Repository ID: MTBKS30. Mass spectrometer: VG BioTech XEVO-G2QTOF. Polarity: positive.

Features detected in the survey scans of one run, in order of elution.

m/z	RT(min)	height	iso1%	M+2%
158.119	9.45	1.3e2	-	-
331.284	9.45	3.2e2	-	-
135.081	9.45	2.3e2	-	-
188.955	9.45	2.0e2	-	-
186.986	9.46	1.6e2	-	-
94.043	9.47	1.3e2	-	-
142.123	9.48	2.4e2	-	-
140.994	9.48	2.3e2	-	-
149.929	9.48	2.1e2	-	-
469.256	9.48	1.6e2	-	-
182.960	9.48	1.5e2	-	-
153.128	9.49	1.9e2	-	-
151.032	9.49	1.5e2	-	-
284.916	9.49	1.4e2	-	-
147.932	9.49	1.8e2	-	-
297.245	9.49	1.6e2	-	-
176.091	9.49	1.5e2	-	-
114.015	9.49	1.4e2	-	-
90.503	9.49	3.1e2	-	-
520.345	9.49	2.0e2	-	-
689.211	9.49	1.5e2	-	-
85.075	9.50	2.0e2	-	-
128.107	9.50	1.7e2	-	-
130.006	9.50	1.4e2	-	-
141.983	9.50	2.8e2	-	-
113.020	9.50	1.6e2	-	-
111.521	9.51	4.5e2	-	-
223.987	9.51	1.9e2	-	-
158.962	9.51	2.2e2	-	-
653.263	9.51	1.6e2	-	-
109.520	9.51	1.4e2	-	-
110.022	9.51	1.3e2	-	-
190.956	9.52	1.5e2	-	-
520.337	9.52	1.4e2	-	-
255.230	9.53	2.2e2	-	-
148.059	9.53	1.5e2	-	-
648.207	9.53	1.4e2	-	-
158.000	9.53	1.5e2	-	-
149.929	9.53	1.3e2	-	-
186.981	9.53	3.4e2	-	-
110.018	9.54	1.9e2	-	-
163.038	9.55	2.5e2	-	-
652.264	9.55	1.3e2	-	-
184.986	9.55	6.1e2	-	-
279.232	9.55	4.5e2	19	-
158.005	9.55	1.2e2	-	-
113.015	9.56	2.3e2	-	-
188.959	9.56	1.8e2	-	-
583.223	9.56	1.6e2	-	-
311.258	9.56	3.1e2	-	-
151.035	9.56	1.6e2	-	-
329.266	9.57	2.4e2	-	-
255.230	9.57	2.9e2	-	-
188.977	9.57	1.3e2	-	-
224.161	9.59	2.3e2	-	-
94.044	9.59	2.1e2	-	-
158.963	9.59	1.5e2	-	-
223.992	9.59	1.5e2	-	-
255.240	9.60	1.6e2	-	-
354.409	9.60	7.3e2	37	-
91.502	9.60	2.7e2	-	-
496.326	9.60	2.2e2	-	-
223.986	9.61	2.9e2	-	-
153.128	9.61	1.3e2	-	-
176.090	9.61	1.7e2	-	-
496.347	9.61	4.6e2	-	-
265.154	9.61	1.7e2	-	-
163.036	9.62	1.8e2	-	-
281.255	9.62	1.4e2	-	-
90.505	9.62	5.0e2	-	-
110.019	9.62	1.7e2	-	-
121.064	9.62	1.4e2	-	-
279.224	9.62	1.3e2	-	-
255.233	9.63	2.7e2	-	-
90.502	9.63	2.1e2	-	-
163.041	9.63	1.5e2	-	-
101.069	9.63	1.3e2	-	-
142.992	9.63	1.3e2	-	-
255.229	9.64	2.1e2	-	-
176.090	9.64	1.4e2	-	-
186.981	9.65	3.5e2	-	-
182.962	9.65	1.7e2	-	-
158.959	9.65	2.3e2	-	-
355.415	9.65	2.0e2	-	-
130.048	9.65	2.0e2	-	-
284.915	9.65	1.3e2	-	-
91.503	9.65	2.7e2	-	-
135.080	9.65	2.4e2	-	-
140.992	9.65	1.7e2	-	-
171.149	9.65	1.3e2	-	-
140.997	9.66	2.0e2	-	-
153.128	9.66	1.8e2	-	-
94.046	9.66	1.5e2	-	-
91.505	9.66	2.1e2	-	-
158.983	9.66	1.3e2	-	-
190.961	9.67	1.7e2	-	-
483.333	9.67	1.5e2	-	-
256.916	9.67	1.3e2	-	-
419.257	9.67	2.1e2	-	-
251.138	9.67	2.0e2	-	-
142.123	9.67	2.3e2	-	-
482.321	9.68	2.2e2	-	-
454.297	9.68	2.0e2	-	-
141.984	9.68	1.8e2	-	-
135.083	9.68	1.4e2	-	-
483.324	9.68	1.6e2	-	-
128.104	9.68	1.5e2	-	-
475.224	9.69	1.6e2	-	-
437.274	9.69	2.2e2	-	-
482.338	9.69	1.6e2	-	-
148.060	9.69	1.4e2	-	-
281.246	9.69	2.4e2	-	-
130.050	9.69	1.8e2	-	-
190.956	9.69	1.6e2	-	-
157.999	9.70	1.5e2	-	-
169.086	9.70	3.5e2	-	-
90.502	9.70	2.0e2	-	-
112.518	9.71	3.6e2	-	-
142.126	9.71	1.8e2	-	-
279.229	9.71	2.2e2	-	-
101.072	9.71	1.3e2	-	-
279.234	9.71	2.1e2	-	-
141.980	9.71	2.0e2	-	-
281.248	9.71	1.9e2	-	-
335.257	9.73	2.2e2	-	-
135.081	9.73	1.9e2	-	-
131.533	9.73	1.7e2	-	-
224.165	9.73	3.3e2	-	-
156.989	9.73	1.8e2	-	-
131.536	9.73	1.4e2	-	-
158.963	9.73	1.5e2	-	-
148.061	9.73	1.4e2	-	-
255.230	9.74	2.9e2	-	-
188.957	9.74	1.5e2	-	-
223.988	9.77	2.2e2	-	-
128.105	9.77	2.1e2	-	-
176.088	9.77	1.9e2	-	-
203.183	9.77	1.6e2	-	-
140.994	9.78	2.2e2	-	-
110.021	9.78	1.7e2	-	-
171.149	9.78	1.2e2	-	-
182.964	9.78	1.6e2	-	-
140.991	9.78	1.3e2	-	-
255.235	9.79	3.1e2	-	-
251.141	9.79	1.8e2	-	-
135.077	9.79	1.6e2	-	-
281.249	9.79	1.6e2	-	-
532.327	9.79	1.7e2	-	-
94.046	9.79	1.5e2	-	-
224.163	9.80	3.9e2	-	-
203.177	9.80	1.6e2	-	-
142.121	9.80	2.6e2	-	-
284.915	9.80	2.0e2	-	-
354.408	9.80	1.9e2	-	-
279.229	9.80	1.9e2	-	-
135.083	9.80	1.3e2	-	-
152.102	9.81	1.4e2	-	-
699.303	9.81	1.3e2	-	-
277.178	9.81	1.3e2	-	-
101.071	9.81	1.5e2	-	-
281.244	9.81	1.5e2	-	-
454.295	9.82	1.9e2	-	-
90.507	9.82	3.4e2	-	-
91.503	9.82	2.0e2	-	-
176.088	9.82	1.5e2	-	-
149.933	9.82	1.3e2	-	-
497.343	9.83	1.8e2	-	-
163.034	9.83	1.6e2	-	-
182.958	9.83	1.4e2	-	-
110.018	9.83	1.4e2	-	-
147.928	9.84	1.6e2	-	-
337.271	9.84	1.4e2	-	-
279.235	9.84	2.4e2	-	-
496.340	9.84	7.7e2	-	-
555.292	9.84	2.1e2	-	-
497.334	9.84	1.3e2	-	-
113.017	9.85	4.7e2	-	-
255.232	9.85	3.0e2	-	-
158.959	9.85	1.3e2	-	-
499.340	9.85	1.6e2	-	-
534.369	9.86	1.4e2	-	-
190.956	9.86	2.0e2	-	-
121.065	9.87	1.9e2	-	-
251.136	9.87	1.6e2	-	-
263.237	9.87	5.0e2	27	-
140.995	9.87	2.0e2	-	-
245.227	9.87	1.4e2	-	-
337.271	9.88	2.9e2	-	-
354.414	9.88	1.8e2	-	-
494.394	9.88	1.6e2	-	-
176.090	9.88	1.2e2	-	-
281.248	9.88	2.4e2	-	-
337.279	9.88	2.1e2	-	-
412.213	9.88	1.6e2	-	-
355.285	9.89	4.1e2	-	-
475.374	9.89	1.8e2	-	-
449.333	9.89	1.3e2	-	-
493.389	9.89	4.7e2	-	-
449.325	9.89	2.7e2	-	-
524.375	9.89	2.0e2	-	-
